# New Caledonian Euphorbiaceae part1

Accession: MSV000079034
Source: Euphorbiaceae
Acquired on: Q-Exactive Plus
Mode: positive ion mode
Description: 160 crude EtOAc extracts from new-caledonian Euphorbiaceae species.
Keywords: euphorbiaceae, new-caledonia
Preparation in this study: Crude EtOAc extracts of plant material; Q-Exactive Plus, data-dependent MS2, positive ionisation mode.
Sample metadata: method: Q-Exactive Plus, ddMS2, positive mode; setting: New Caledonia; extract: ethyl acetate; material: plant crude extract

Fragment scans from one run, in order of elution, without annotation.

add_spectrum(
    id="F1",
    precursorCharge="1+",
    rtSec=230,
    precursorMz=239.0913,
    msms=[(207.0650, 100), (211.0962, 68), (193.0494, 42), (179.0701, 38), (196.0728, 29), (164.0466, 26), (208.0717, 26), (151.0753, 23), (161.0231, 22), (181.0493, 18), (153.0544, 17), (105.0547, 15), (136.0517, 14), (239.0909, 14), (192.0414, 12), (147.0440, 11), (91.0547, 10), (179.0341, 9), (168.0780, 9), (224.0672, 9), (119.0491, 9), (169.0859, 9), (212.0999, 8), (137.0598, 8), (209.0443, 7), (165.0546, 7), (182.0569, 6), (149.0594, 6)]
)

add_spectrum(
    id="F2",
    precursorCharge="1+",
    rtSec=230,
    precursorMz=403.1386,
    msms=[(178.0622, 100), (197.0807, 72), (177.0545, 64), (179.0700, 51), (193.0494, 47), (225.0755, 29), (146.0360, 25), (165.0545, 23), (325.1065, 20), (147.0440, 20), (57.0342, 19), (163.0388, 19), (149.0597, 18), (207.0651, 16), (182.0572, 13), (131.0492, 11), (227.0909, 10), (197.0443, 9), (194.0564, 9), (103.0545, 8), (161.0595, 7), (371.1119, 6), (167.0702, 6), (183.0651, 6), (137.0596, 6), (153.0541, 6), (164.0466, 5), (226.0816, 5)]
)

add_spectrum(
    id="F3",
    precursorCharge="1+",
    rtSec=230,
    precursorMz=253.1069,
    msms=[(221.0805, 100), (206.0572, 92), (210.0886, 87), (222.0882, 87), (193.0858, 83), (207.0649, 82), (133.0647, 69), (191.0338, 66), (178.0623, 61), (197.0808, 49), (195.0652, 45), (191.0698, 37), (163.0386, 30), (55.0185, 30), (179.0699, 29), (223.0612, 29), (177.0544, 29), (238.0836, 27), (194.0933, 26), (182.0572, 24), (161.0594, 20), (225.1100, 15), (162.0674, 13), (208.0707, 13), (75.0445, 13), (253.1069, 12), (223.0934, 12), (151.0751, 12)]
)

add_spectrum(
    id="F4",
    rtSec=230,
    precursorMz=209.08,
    msms=[(163.0388, 100), (195.0650, 88), (149.0596, 77), (177.0545, 47), (121.0649, 42), (57.0342, 22), (209.0806, 21), (167.0701, 13), (106.0415, 12), (178.0621, 11), (181.0858, 10), (93.0702, 9), (165.0546, 8), (103.0546, 8), (93.0338, 7), (135.0443, 7), (166.0621, 7), (91.0546, 7), (163.0750, 5), (193.0493, 5), (150.0631, 5), (194.0566, 4), (79.0546, 4), (107.0497, 4), (147.0438, 4), (148.0517, 4), (81.0703, 4), (131.0492, 3)]
)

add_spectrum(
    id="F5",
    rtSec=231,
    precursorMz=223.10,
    msms=[(209.0806, 100), (177.0545, 88), (149.0596, 60), (121.0649, 46), (163.0752, 14), (181.0856, 11), (191.0700, 11), (192.0778, 10), (176.0467, 6), (161.0595, 6), (103.0545, 5), (133.0649, 5), (193.0856, 5), (93.0702, 5), (223.0960, 5), (150.0674, 4), (165.0908, 4), (148.0518, 4), (131.0491, 4), (159.0550, 4), (178.0622, 4), (107.0492, 3), (118.0414, 3), (194.0570, 2), (105.0700, 2), (135.0805, 2), (180.0781, 2), (195.1016, 2)]
)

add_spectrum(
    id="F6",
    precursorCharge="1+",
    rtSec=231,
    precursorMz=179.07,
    msms=[(147.0440, 100), (179.0704, 64), (123.0441, 40), (119.0493, 27), (147.0757, 24), (151.0752, 23), (91.0546, 18), (149.0597, 11), (133.0649, 11), (134.9560, 10), (150.9510, 9), (121.0649, 9), (137.0599, 9), (148.0468, 9), (105.0701, 8), (122.0681, 8), (164.0469, 8), (155.9745, 8), (165.0544, 7), (136.0521, 7), (161.0595, 6), (110.0365, 6), (163.0388, 6), (146.0364, 5), (177.0539, 5), (95.0496, 5), (128.0121, 5), (163.0712, 5)]
)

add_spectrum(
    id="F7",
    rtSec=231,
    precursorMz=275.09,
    msms=[(275.0911, 100), (257.0805, 59), (229.0854, 11), (133.1011, 8), (119.0857, 7), (211.0753, 7), (258.0834, 7), (239.0702, 6), (105.0702, 5), (147.1165, 4), (81.0702, 3), (91.0545, 3), (145.1009, 3), (213.0908, 3), (95.0858, 3), (131.0856, 3), (107.0859, 3), (157.1009, 3), (120.0888, 3), (256.0719, 2), (161.0959, 2), (69.0703, 2), (93.0702, 2), (159.1165, 2), (117.0701, 2), (67.0547, 2), (215.0701, 2), (162.0997, 2)]
)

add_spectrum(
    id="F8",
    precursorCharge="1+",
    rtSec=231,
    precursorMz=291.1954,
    msms=[(161.0960, 100), (291.1950, 90), (149.0957, 83), (119.0856, 81), (81.0703, 80), (95.0858, 75), (93.0704, 69), (133.1010, 67), (273.1838, 67), (147.0804, 63), (107.0493, 60), (107.0854, 59), (67.0549, 56), (245.1897, 54), (135.0803, 53), (145.1011, 53), (131.0854, 47), (55.0549, 47), (91.0545, 46), (109.0650, 42), (79.0547, 40), (121.0648, 39), (121.1012, 37), (105.0699, 37), (147.1168, 36), (163.1119, 33), (109.1012, 33), (157.1010, 32)]
)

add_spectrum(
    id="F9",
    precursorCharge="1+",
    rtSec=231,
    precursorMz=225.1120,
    msms=[(210.0885, 100), (195.0651, 25), (165.0909, 22), (197.0806, 21), (184.0729, 17), (225.1120, 12), (162.0673, 11), (211.0923, 9), (193.0858, 9), (163.0389, 9), (177.0544, 8), (209.0808, 7), (169.0495, 7), (149.0596, 6), (133.0648, 6), (150.0677, 6), (194.0934, 6), (64.0510, 5), (178.0611, 4), (121.0650, 4), (137.0594, 3), (105.0702, 3), (161.0596, 2), (182.0575, 2), (135.0803, 2)]
)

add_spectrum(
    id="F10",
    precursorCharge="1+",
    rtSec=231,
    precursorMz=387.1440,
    msms=[(177.0545, 100), (149.0597, 71), (133.0648, 54), (161.0596, 32), (105.0701, 15), (163.0387, 15), (131.0491, 15), (192.0775, 14), (207.0652, 12), (167.0704, 12), (179.0701, 11), (106.0414, 9), (121.0648, 9), (137.0601, 8), (215.0706, 8), (178.0590, 7), (187.0754, 7), (163.0754, 6), (103.0546, 6), (153.0551, 6), (151.0754, 5), (181.0863, 5), (193.0495, 5), (165.0545, 5), (150.0632, 5), (135.0442, 5), (191.0703, 5), (109.0652, 4)]
)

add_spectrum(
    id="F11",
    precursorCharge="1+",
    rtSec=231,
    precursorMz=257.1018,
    msms=[(224.0678, 100), (209.0443, 28), (242.0783, 17), (227.0548, 13), (257.1017, 12), (225.0712, 9), (183.0652, 6), (197.0808, 3), (228.1104, 2), (179.0703, 2), (57.0342, 2), (185.0447, 2), (210.0481, 2), (213.0390, 2), (207.0647, 2)]
)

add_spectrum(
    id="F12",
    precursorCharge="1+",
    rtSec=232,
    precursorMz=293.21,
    msms=[(95.0495, 100), (293.2104, 63), (163.1116, 41), (95.0859, 29), (55.0549, 29), (67.0548, 27), (81.0703, 26), (93.0702, 24), (149.0960, 23), (107.0857, 22), (83.0860, 18), (109.1013, 17), (275.2001, 17), (79.0547, 16), (119.0857, 16), (145.1011, 16), (121.1011, 15), (223.1322, 14), (97.1014, 14), (165.1275, 14), (123.0805, 13), (135.1168, 13), (105.0703, 13), (151.1115, 13), (111.0806, 12), (91.0545, 12), (125.0961, 11), (255.0441, 11)]
)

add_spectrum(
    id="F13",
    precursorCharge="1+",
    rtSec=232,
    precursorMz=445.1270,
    msms=[(445.1277, 100), (430.1042, 22), (402.1094, 10), (415.0768, 5), (417.1330, 4), (431.1075, 4), (384.0984, 3), (403.1132, 2), (401.1000, 2), (413.1006, 2), (412.0938, 1), (374.1148, 1), (416.0742, 1), (416.1335, 1), (387.0835, 1), (385.1022, 1), (373.1056, 1), (65.0313, 1), (418.1361, 1), (161.0592, 1), (192.0784, 1)]
)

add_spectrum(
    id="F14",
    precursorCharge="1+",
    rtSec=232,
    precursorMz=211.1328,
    msms=[(81.0339, 100), (83.0495, 43), (83.0859, 38), (95.0494, 37), (81.0703, 31), (163.0386, 25), (91.0545, 24), (55.0549, 23), (119.0856, 22), (79.0547, 22), (57.0341, 22), (67.0548, 22), (105.0701, 20), (157.1009, 18), (195.0651, 18), (93.0702, 18), (196.0723, 17), (193.1221, 17), (147.1166, 16), (95.0858, 14), (175.1115, 14), (133.1012, 13), (131.0854, 13), (97.1014, 13), (129.0698, 12), (69.0704, 11), (111.0805, 10), (107.0857, 10)]
)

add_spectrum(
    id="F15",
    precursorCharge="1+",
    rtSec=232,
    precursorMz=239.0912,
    msms=[(179.0701, 100), (164.0466, 31), (180.0734, 25), (151.0752, 24), (207.0649, 21), (147.0439, 17), (193.0492, 12), (208.0705, 11), (119.0492, 7), (165.0501, 6), (136.0518, 6), (196.0728, 6), (91.0546, 6), (192.0414, 5), (239.0911, 5), (152.0785, 5), (123.0805, 5), (149.0230, 5), (211.0960, 4), (121.0649, 3), (133.0647, 3), (148.0471, 3), (93.0702, 3), (181.0495, 3), (103.0545, 2), (224.0673, 2), (225.0744, 2), (149.0597, 2)]
)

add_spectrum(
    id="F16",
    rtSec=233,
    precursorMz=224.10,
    msms=[(210.0884, 100), (165.0909, 45), (177.0545, 30), (195.0650, 26), (209.0806, 20), (149.0596, 19), (133.0647, 18), (197.0806, 17), (184.0728, 16), (162.0673, 14), (150.0675, 11), (193.0858, 11), (137.0596, 10), (121.0649, 9), (163.0389, 9), (105.0701, 8), (178.0614, 6), (169.0494, 5), (161.0595, 5), (209.0452, 5), (163.0751, 4), (135.0803, 4), (224.1037, 4), (57.0342, 4), (194.0938, 3), (181.0856, 3), (103.0544, 3), (181.0495, 3)]
)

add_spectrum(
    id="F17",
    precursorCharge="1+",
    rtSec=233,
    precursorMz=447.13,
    msms=[(447.1339, 100), (431.1078, 71), (403.1127, 37), (416.0829, 23), (432.1105, 22), (418.1367, 14), (385.1026, 11), (404.1155, 10), (402.1065, 10), (414.1033, 7), (413.0971, 6), (417.0825, 5), (419.1390, 4), (374.1093, 4), (375.1180, 4), (430.1030, 4), (386.1064, 4), (417.1370, 3), (433.1150, 2), (388.0853, 2), (197.0807, 2), (415.0842, 2)]
)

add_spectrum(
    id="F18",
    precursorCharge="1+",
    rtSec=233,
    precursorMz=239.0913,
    msms=[(179.0700, 100), (164.0465, 29), (151.0752, 22), (207.0650, 22), (147.0439, 16), (180.0735, 8), (193.0492, 8), (119.0493, 7), (208.0716, 7), (239.0908, 6), (192.0413, 5), (196.0727, 5), (136.0517, 5), (91.0546, 4), (211.0962, 4), (123.0804, 4), (121.0647, 3), (133.0646, 3), (149.0229, 3), (224.0682, 2), (181.0492, 2), (165.0502, 2), (161.0596, 2), (93.0703, 2)]
)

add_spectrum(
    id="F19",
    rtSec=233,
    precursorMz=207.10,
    msms=[(176.0829, 100), (207.1011, 26), (179.0699, 24), (164.0465, 20), (151.0751, 13), (147.0439, 12), (177.0878, 11), (161.0595, 10), (192.0777, 9), (193.0493, 7), (175.0752, 7), (119.0492, 6), (133.0646, 5), (177.0545, 5), (91.0545, 5), (192.0415, 4), (147.0802, 4), (149.0232, 4), (136.0518, 3), (121.0648, 3), (163.0753, 2), (123.0804, 2), (93.0702, 2)]
)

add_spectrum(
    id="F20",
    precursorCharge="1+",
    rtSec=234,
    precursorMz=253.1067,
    msms=[(193.0856, 100), (133.0647, 90), (221.0803, 79), (178.0622, 72), (210.0882, 70), (206.0571, 69), (191.0335, 58), (207.0649, 54), (222.0879, 51), (195.0651, 44), (197.0806, 41), (179.0701, 34), (223.0604, 34), (163.0387, 32), (253.1058, 27), (194.0926, 27), (57.0341, 26), (238.0825, 26), (161.0598, 23), (162.0673, 21), (64.0042, 20), (182.0571, 17), (177.0541, 17), (191.0701, 17), (165.0906, 16), (225.1109, 14), (189.0540, 14), (167.0694, 14)]
)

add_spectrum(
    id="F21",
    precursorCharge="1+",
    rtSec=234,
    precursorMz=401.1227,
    msms=[(313.1063, 100), (281.0802, 61), (287.0544, 25), (298.0827, 20), (259.0601, 19), (280.0729, 16), (341.1007, 16), (253.0858, 15), (282.0857, 12), (309.0756, 11), (285.1114, 11), (314.1100, 10), (266.0579, 9), (295.0955, 9), (323.0912, 8), (252.0779, 7), (326.0765, 7), (267.0650, 7), (369.0965, 7), (225.0906, 6), (308.0661, 6), (299.0894, 6), (67.0547, 6), (303.0858, 5), (297.0751, 5), (299.0542, 5), (351.0851, 5), (270.0876, 5)]
)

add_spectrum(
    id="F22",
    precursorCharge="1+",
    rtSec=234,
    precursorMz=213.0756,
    msms=[(125.0597, 100), (153.0544, 89), (170.0571, 70), (185.0807, 11), (110.0364, 11), (111.0443, 10), (213.0752, 10), (198.0518, 9), (155.0334, 7), (88.0760, 7), (154.0577, 6), (183.0649, 6), (93.0338, 5), (126.0628, 5), (171.0607, 4), (65.0392, 4), (165.0551, 3), (95.0493, 2), (155.0698, 2), (135.0549, 2)]
)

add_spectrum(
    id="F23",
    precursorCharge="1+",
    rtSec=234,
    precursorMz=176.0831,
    msms=[(161.0596, 100), (176.0830, 77), (133.0647, 16), (149.0595, 8), (162.0628, 8), (105.0701, 6), (146.0727, 5), (121.0649, 4), (145.0647, 4), (131.0490, 4), (103.0543, 4), (91.0545, 3), (147.0804, 2), (121.1013, 2), (119.0859, 2)]
)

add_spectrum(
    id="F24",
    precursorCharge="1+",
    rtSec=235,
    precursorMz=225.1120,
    msms=[(210.0885, 100), (165.0909, 71), (133.0647, 27), (195.0651, 26), (150.0674, 19), (162.0674, 18), (137.0596, 17), (177.0545, 15), (193.0856, 15), (197.0808, 13), (105.0701, 12), (184.0729, 11), (225.1119, 10), (163.0387, 10), (211.0917, 9), (149.0595, 9), (178.0611, 7), (135.0803, 6), (161.0595, 6), (209.0802, 5), (166.0942, 5), (57.0341, 4), (109.0652, 4), (194.0927, 4), (121.0650, 3), (169.0497, 3), (151.0742, 3), (179.1063, 2)]
)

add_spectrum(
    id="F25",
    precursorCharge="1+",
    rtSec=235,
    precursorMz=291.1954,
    msms=[(133.1010, 100), (273.1842, 94), (161.0961, 82), (81.0703, 80), (107.0857, 74), (135.0804, 73), (291.1954, 72), (147.0803, 69), (95.0859, 69), (93.0702, 68), (149.0959, 64), (245.1902, 64), (105.0702, 59), (131.0856, 58), (119.0856, 58), (67.0548, 58), (145.1010, 57), (109.1014, 43), (91.0546, 43), (55.0549, 41), (165.0911, 39), (193.1221, 37), (121.1011, 36), (175.1111, 35), (123.0802, 34), (79.0546, 34), (107.0492, 33), (117.0699, 32)]
)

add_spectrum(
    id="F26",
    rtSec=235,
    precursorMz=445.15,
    msms=[(291.1013, 100), (430.1042, 59), (177.0544, 55), (192.0779, 41), (161.0595, 32), (402.1095, 32), (165.0546, 25), (292.1051, 18), (415.0798, 15), (137.0594, 15), (417.1329, 14), (431.1071, 14), (133.0284, 13), (147.0439, 13), (191.0702, 11), (133.0647, 11), (161.0231, 10), (403.1139, 9), (353.1035, 9), (401.1027, 9), (132.0572, 8), (193.0495, 8), (193.0845, 8), (384.0981, 7), (167.0704, 6), (149.0595, 6), (160.0517, 6), (263.1068, 6)]
)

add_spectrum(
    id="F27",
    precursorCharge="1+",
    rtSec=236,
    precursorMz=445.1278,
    msms=[(445.1279, 100), (291.1013, 46), (430.1040, 21), (192.0780, 20), (177.0545, 19), (165.0544, 14), (161.0596, 13), (402.1091, 10), (292.1044, 6), (415.0789, 6), (133.0647, 6), (133.0283, 6), (137.0596, 6), (431.1066, 5), (147.0439, 5), (191.0706, 4), (161.0231, 4), (167.0701, 4), (193.0492, 4), (193.0840, 3), (353.1008, 3), (149.0597, 3), (231.0652, 3), (417.1333, 3), (412.0922, 3), (160.0521, 3), (132.0570, 3), (403.1146, 3)]
)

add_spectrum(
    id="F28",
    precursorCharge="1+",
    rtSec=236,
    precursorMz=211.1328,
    msms=[(81.0339, 100), (83.0496, 44), (83.0859, 40), (95.0495, 36), (81.0703, 34), (91.0546, 26), (79.0547, 23), (119.0856, 23), (57.0342, 22), (67.0548, 22), (105.0701, 21), (55.0549, 20), (193.1222, 18), (147.1167, 18), (93.0702, 17), (157.1011, 16), (95.0859, 16), (175.1116, 14), (133.1011, 14), (97.1014, 14), (129.0698, 13), (131.0854, 13), (69.0704, 11), (121.1013, 11), (107.0857, 11), (111.0807, 10), (109.0649, 10), (69.0340, 9)]
)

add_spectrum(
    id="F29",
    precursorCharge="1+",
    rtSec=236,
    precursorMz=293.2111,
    msms=[(95.0495, 100), (293.2106, 82), (151.1116, 38), (95.0858, 37), (163.1115, 36), (81.0703, 35), (93.0701, 35), (149.0958, 31), (55.0549, 30), (67.0548, 29), (107.0857, 27), (83.0860, 24), (121.1012, 23), (105.0702, 22), (79.0547, 20), (119.0855, 19), (275.1999, 18), (109.1014, 18), (123.0804, 17), (111.0805, 16), (133.1011, 16), (145.1010, 16), (97.1014, 15), (159.1165, 15), (71.0860, 15), (91.0546, 15), (137.0960, 15), (109.0649, 14)]
)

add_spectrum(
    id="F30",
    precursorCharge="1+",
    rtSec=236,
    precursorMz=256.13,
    msms=[(240.0989, 100), (225.0755, 71), (193.0494, 48), (241.1022, 28), (226.0789, 16), (195.1014, 14), (212.0677, 13), (167.0701, 13), (227.0914, 12), (194.0529, 9), (192.0779, 9), (180.0775, 7), (165.0545, 6), (163.0752, 6), (139.0752, 5), (183.0650, 5), (170.0571, 5), (135.0804, 5), (137.0596, 5), (207.0650, 4), (212.1023, 4), (167.1064, 3), (196.1050, 3), (197.0442, 3), (228.0943, 3), (184.0725, 3), (208.0704, 3), (153.0546, 3)]
)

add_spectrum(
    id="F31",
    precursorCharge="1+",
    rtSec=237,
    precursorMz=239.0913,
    msms=[(193.0494, 100), (179.0700, 60), (225.0754, 52), (207.0649, 26), (164.0465, 18), (151.0752, 17), (147.0439, 16), (165.0544, 15), (196.0728, 8), (208.0724, 7), (119.0492, 7), (137.0597, 6), (192.0414, 6), (136.0519, 5), (91.0546, 5), (180.0740, 5), (211.0952, 5), (239.0906, 4), (121.0648, 4), (123.0804, 4), (181.0493, 3), (175.0384, 3), (183.0652, 3), (194.0567, 3), (161.0230, 2), (93.0704, 2), (177.0547, 2), (197.0804, 2)]
)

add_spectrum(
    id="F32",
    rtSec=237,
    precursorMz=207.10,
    msms=[(176.0831, 100), (207.1013, 27), (177.0882, 11), (161.0596, 10), (192.0780, 9), (179.0702, 9), (193.0493, 8), (151.0753, 8), (175.0752, 6), (164.0468, 6), (133.0648, 4), (115.9641, 4), (177.0548, 4), (147.0806, 3), (147.0440, 3), (91.0546, 3), (192.0420, 2), (119.0495, 2), (161.0233, 2), (191.0705, 2)]
)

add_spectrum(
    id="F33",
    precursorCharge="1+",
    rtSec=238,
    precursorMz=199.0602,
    msms=[(156.0417, 100), (171.0652, 78), (153.0547, 35), (199.0602, 29), (139.0390, 26), (111.0444, 24), (184.0731, 13), (184.0369, 12), (125.0597, 11), (141.0183, 9), (169.0494, 7), (169.0132, 6), (157.0451, 5), (172.0686, 5), (181.0500, 4), (65.0393, 4), (123.0441, 4), (151.0394, 3), (93.0338, 3), (139.0754, 3), (154.0577, 2), (83.0495, 2), (96.0208, 2), (185.0418, 2)]
)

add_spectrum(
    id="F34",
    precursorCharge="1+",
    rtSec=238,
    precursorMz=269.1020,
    msms=[(105.0550, 100), (186.0523, 94), (209.0808, 71), (121.0650, 54), (177.0545, 53), (149.0597, 49), (194.0575, 43), (167.0702, 32), (241.1064, 32), (179.0338, 31), (195.0652, 31), (135.0441, 30), (201.0758, 28), (184.0730, 27), (75.0446, 27), (166.0627, 27), (237.0756, 25), (171.0287, 25), (183.0650, 25), (181.0858, 24), (222.0523, 24), (163.0390, 22), (139.0754, 20), (226.0836, 18), (178.0626, 18), (205.0494, 15), (269.1023, 14), (91.0547, 14)]
)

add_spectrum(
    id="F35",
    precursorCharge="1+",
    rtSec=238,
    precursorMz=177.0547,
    msms=[(177.0545, 100), (103.0545, 81), (149.0596, 71), (131.0491, 35), (121.0649, 24), (117.0336, 20), (106.0416, 19), (146.0361, 11), (91.0546, 7), (163.0387, 7), (145.0283, 5), (134.0361, 5), (81.0703, 5), (119.0496, 5), (68.9976, 5), (162.0310, 5), (161.0599, 4), (104.0578, 4), (135.0442, 4), (93.0702, 4), (93.0339, 4), (147.0444, 4), (89.0387, 4), (79.0547, 3), (150.0629, 3), (159.0439, 3), (143.0175, 3), (71.0131, 3)]
)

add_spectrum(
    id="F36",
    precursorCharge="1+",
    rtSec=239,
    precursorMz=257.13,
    msms=[(241.1027, 100), (226.0792, 66), (194.0531, 42), (242.1045, 32), (227.0802, 18), (193.0499, 14), (196.1050, 12), (213.0715, 12), (228.0953, 11), (225.0746, 11), (168.0737, 9), (195.0546, 9), (240.0992, 9), (193.0815, 8), (164.0789, 5), (181.0818, 5), (212.0666, 5), (167.0710, 4), (184.0692, 4), (166.0582, 4), (136.0837, 4), (171.0609, 4), (208.0692, 4), (140.0789, 3), (192.0768, 3), (195.1020, 3), (224.1002, 3), (229.0969, 3)]
)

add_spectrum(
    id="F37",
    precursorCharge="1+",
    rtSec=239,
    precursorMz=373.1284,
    msms=[(177.0547, 100), (149.0598, 81), (133.0649, 65), (161.0597, 34), (105.0702, 22), (153.0547, 22), (193.0495, 21), (165.0548, 17), (178.0614, 16), (147.0441, 15), (163.0392, 15), (215.0704, 14), (131.0496, 13), (106.0416, 12), (121.0649, 12), (149.0235, 11), (179.0701, 9), (103.0548, 7), (163.0751, 6), (187.0753, 6), (181.0494, 6), (189.0548, 5), (150.0634, 5), (162.0669, 4), (166.0619, 4), (151.0390, 4), (123.0442, 4), (183.0648, 4)]
)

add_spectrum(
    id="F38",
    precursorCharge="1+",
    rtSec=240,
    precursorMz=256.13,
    msms=[(240.0989, 100), (225.0755, 69), (193.0494, 48), (241.1023, 26), (226.0788, 15), (195.1015, 14), (227.0909, 13), (212.0676, 12), (167.0701, 12), (192.0779, 9), (194.0527, 9), (180.0778, 7), (163.0752, 6), (165.0547, 6), (139.0751, 5), (170.0573, 4), (135.0805, 4), (207.0649, 4), (183.0649, 4), (184.0724, 4), (197.0441, 4), (196.1054, 4), (153.0544, 3), (212.1022, 3), (167.1064, 3), (137.0598, 3), (208.0710, 3), (213.0714, 3)]
)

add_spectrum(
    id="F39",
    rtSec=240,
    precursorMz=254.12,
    msms=[(240.0988, 100), (225.0754, 63), (193.0494, 39), (207.0649, 16), (195.1014, 13), (227.0902, 13), (179.0701, 12), (167.0701, 12), (212.0677, 11), (239.0911, 9), (192.0779, 9), (163.0751, 6), (180.0776, 6), (208.0723, 5), (135.0803, 4), (139.0753, 4), (170.0572, 4), (165.0543, 4), (183.0649, 3), (212.1025, 3), (151.0752, 3), (191.0699, 3), (223.0961, 3), (184.0729, 3), (147.0439, 3), (167.1064, 3), (197.0443, 3), (153.0544, 2)]
)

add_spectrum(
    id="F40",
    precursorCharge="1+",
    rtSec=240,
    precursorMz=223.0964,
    msms=[(163.0753, 100), (192.0779, 77), (191.0703, 56), (176.0466, 50), (177.0545, 46), (148.0518, 43), (223.0961, 40), (103.0545, 26), (180.0780, 22), (118.0414, 22), (135.0803, 22), (208.0730, 18), (105.0702, 17), (149.0597, 17), (195.1015, 16), (131.0493, 16), (133.0647, 13), (164.0814, 12), (107.0493, 11), (193.0496, 10), (105.0336, 10), (165.0542, 9), (121.0651, 8), (146.0363, 8), (161.0596, 7), (120.0573, 6), (179.0703, 6), (193.0827, 5)]
)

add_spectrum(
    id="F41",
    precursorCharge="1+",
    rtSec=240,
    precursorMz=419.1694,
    msms=[(192.0780, 100), (167.0702, 60), (165.0909, 41), (177.0546, 38), (133.0649, 37), (191.0702, 35), (207.0651, 34), (193.0838, 29), (182.0938, 29), (219.1013, 26), (163.0388, 22), (161.0598, 22), (163.0752, 21), (160.0517, 20), (132.0572, 20), (149.0596, 20), (251.0912, 20), (179.0700, 19), (183.0654, 17), (105.0702, 17), (221.0806, 17), (131.0494, 16), (107.0494, 15), (150.0675, 14), (181.0862, 14), (180.0773, 13), (178.0615, 12), (209.0809, 12)]
)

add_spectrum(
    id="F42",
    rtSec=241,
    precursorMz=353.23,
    msms=[(353.2295, 100), (295.0258, 55), (207.0656, 24), (339.0157, 23), (179.0704, 22), (279.9669, 22), (265.0155, 18), (285.0048, 17), (263.0009, 17), (313.0367, 17), (282.9899, 14), (265.9866, 13), (311.0207, 11), (264.9801, 11), (281.0104, 11), (283.9979, 11), (280.0034, 11), (297.0063, 10), (298.0137, 9), (295.9988, 9), (224.9846, 9), (266.9940, 8), (236.9843, 8), (283.9615, 8), (281.9818, 7), (285.9780, 7), (239.0010, 6), (252.9790, 4)]
)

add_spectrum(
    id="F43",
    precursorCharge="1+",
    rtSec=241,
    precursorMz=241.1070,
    msms=[(57.0342, 100), (208.0728, 36), (193.0494, 11), (241.1067, 10), (170.0572, 8), (153.0545, 7), (185.0808, 7), (225.0754, 4), (209.0764, 4), (211.0599, 3), (58.0376, 3), (223.0963, 2), (226.0813, 2)]
)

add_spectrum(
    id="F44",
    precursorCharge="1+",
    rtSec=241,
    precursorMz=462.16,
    msms=[(443.1486, 100), (444.1518, 61), (411.1205, 29), (428.1249, 25), (410.1145, 20), (383.1261, 20), (429.1281, 13), (412.1256, 12), (382.1193, 11), (413.0985, 10), (445.1549, 9), (384.1304, 8), (399.1217, 7), (368.1030, 7), (221.0806, 7), (354.1250, 7), (400.1274, 6), (355.1309, 5), (414.1031, 5), (381.1081, 4), (427.1160, 4), (396.0964, 4), (369.1054, 4), (397.1078, 3), (192.0778, 3), (197.0808, 3), (207.0646, 3), (395.0886, 2)]
)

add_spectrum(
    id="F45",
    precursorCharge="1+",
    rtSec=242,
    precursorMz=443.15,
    msms=[(327.1376, 100), (355.1327, 55), (411.1226, 55), (443.1492, 30), (383.1277, 28), (365.1170, 25), (328.1411, 18), (412.1271, 15), (387.1587, 13), (368.1039, 12), (356.1363, 9), (396.0993, 7), (393.1111, 5), (381.1112, 5), (382.1187, 4), (384.1298, 4), (428.1255, 4), (369.1079, 4), (366.1195, 4), (340.1085, 4), (415.1516, 4), (410.1150, 3), (280.0724, 3), (397.1033, 3), (337.1207, 3), (167.0334, 2), (309.1272, 2), (312.1121, 2)]
)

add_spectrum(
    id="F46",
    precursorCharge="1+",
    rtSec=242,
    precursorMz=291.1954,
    msms=[(135.0803, 100), (119.0855, 75), (81.0703, 69), (147.0802, 59), (131.0854, 55), (145.1010, 54), (93.0702, 51), (107.0857, 51), (79.0547, 49), (109.0649, 46), (67.0548, 44), (117.0700, 42), (273.1848, 40), (95.0858, 38), (291.1944, 35), (105.0701, 35), (149.0958, 35), (97.1014, 35), (161.0959, 33), (55.0549, 32), (57.0341, 30), (107.0494, 30), (91.0546, 29), (157.1012, 26), (143.0854, 26), (121.0649, 26), (83.0859, 26), (125.0959, 26)]
)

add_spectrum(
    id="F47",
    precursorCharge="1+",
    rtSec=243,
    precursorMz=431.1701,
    msms=[(211.0598, 100), (191.0700, 50), (167.0701, 21), (221.0806, 17), (197.0805, 14), (176.0466, 8), (251.0912, 8), (212.0633, 6), (196.0368, 6), (192.0753, 5), (383.1126, 5), (137.0596, 4), (181.0494, 4), (236.0677, 4), (207.0638, 4), (239.0908, 4), (187.0752, 4), (247.0967, 3), (206.0571, 3), (214.0469, 3), (109.0650, 3), (193.0853, 3), (205.0859, 3), (182.0573, 3), (161.0593, 3), (367.1169, 3), (133.0646, 3), (183.0648, 3)]
)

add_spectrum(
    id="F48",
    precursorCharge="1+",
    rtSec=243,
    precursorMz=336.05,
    msms=[(313.0363, 100), (331.0469, 50), (270.9893, 33), (327.0158, 19), (285.0047, 12), (314.0395, 10), (266.9939, 10), (303.0160, 10), (268.9736, 9), (254.9948, 9), (311.9919, 9), (298.0126, 7), (330.0025, 7), (283.9978, 6), (295.0239, 5), (264.9785, 5), (278.9946, 5), (250.9637, 5), (297.0057, 5), (286.9846, 5), (280.0017, 4), (332.0510, 4), (238.9636, 4), (252.0075, 4), (286.0121, 3), (316.0231, 3), (282.9892, 3), (336.0524, 3)]
)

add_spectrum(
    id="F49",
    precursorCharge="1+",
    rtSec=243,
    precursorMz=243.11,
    msms=[(57.0341, 100), (209.0761, 41), (58.0375, 37), (210.0782, 9), (171.0605, 6), (186.0841, 6), (154.0578, 6), (208.0727, 5), (59.0384, 4), (170.0571, 4), (194.0528, 3), (153.0543, 3), (224.1000, 2), (243.1138, 2), (185.0806, 2)]
)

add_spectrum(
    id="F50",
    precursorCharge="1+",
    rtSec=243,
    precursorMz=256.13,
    msms=[(240.0991, 100), (225.0756, 74), (193.0495, 48), (241.1025, 27), (226.0790, 17), (212.0678, 12), (227.0916, 12), (195.1015, 11), (192.0780, 10), (167.0703, 9), (194.0530, 8), (180.0777, 5), (165.0544, 5), (163.0752, 4), (139.0755, 4), (135.0804, 3), (197.0443, 3), (170.0574, 3), (228.0941, 3), (208.0715, 3), (207.0650, 3), (183.0652, 3), (193.0821, 3), (213.0716, 3), (196.1050, 3), (212.1021, 3), (167.1066, 3), (242.1045, 3)]
)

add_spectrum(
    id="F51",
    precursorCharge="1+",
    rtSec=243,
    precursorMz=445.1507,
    msms=[(207.0651, 100), (179.0703, 22), (161.0597, 19), (151.0752, 14), (291.1012, 13), (163.0751, 12), (193.0497, 10), (191.0702, 10), (147.0441, 9), (133.0647, 9), (177.0547, 8), (430.1034, 8), (178.0624, 7), (208.0694, 7), (192.0418, 7), (164.0469, 5), (245.0811, 5), (165.0547, 5), (131.0492, 5), (119.0497, 4), (190.0619, 4), (402.1089, 4), (183.0651, 4), (176.0466, 4), (153.0546, 3), (163.0386, 3), (103.0544, 3), (205.0864, 3)]
)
